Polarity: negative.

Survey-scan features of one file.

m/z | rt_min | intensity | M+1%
250.943 | 0.19 | 3.1e1 | -
304.782 | 0.20 | 2.8e1 | -
247.940 | 0.22 | 2.0e1 | -
304.794 | 0.36 | 2.6e1 | -
164.895 | 0.42 | 4.0e1 | -
247.945 | 0.46 | 2.1e1 | -
248.941 | 0.48 | 4.5e1 | -
247.940 | 0.56 | 1.9e1 | -
304.788 | 0.65 | 2.8e1 | -
306.791 | 0.65 | 2.2e1 | -
402.919 | 0.71 | 8.4e2 | 42
532.877 | 0.71 | 8.0e2 | -
516.900 | 0.71 | 7.3e2 | 48
418.897 | 0.71 | 6.9e2 | -
548.855 | 0.71 | 4.9e2 | 29
662.838 | 0.71 | 3.9e2 | 39
646.859 | 0.71 | 3.8e2 | -
500.923 | 0.71 | 3.6e2 | -
386.943 | 0.71 | 3.2e2 | -
792.795 | 0.71 | 3.1e2 | -
534.878 | 0.71 | 3.0e2 | -
434.875 | 0.71 | 2.7e2 | -
760.838 | 0.71 | 2.0e2 | 62
630.883 | 0.71 | 2.0e2 | -
907.777 | 0.71 | 1.2e2 | -
680.814 | 0.71 | 6.9e1 | -
272.957 | 0.73 | 1.2e3 | -
288.936 | 0.73 | 8.9e2 | 26
274.960 | 0.73 | 5.4e2 | -
304.916 | 0.73 | 5.3e2 | -
273.963 | 0.73 | 5.1e2 | -
146.961 | 0.73 | 1.2e2 | -
114.989 | 0.73 | 8.0e1 | -
174.955 | 0.75 | 3.6e2 | -
130.984 | 0.75 | 7.9e1 | -
158.978 | 0.77 | 5.3e2 | -
160.978 | 0.77 | 8.7e1 | -
131.083 | 0.80 | 1.8e2 | -
259.026 | 0.83 | 8.8e1 | -
333.060 | 0.83 | 7.0e1 | -
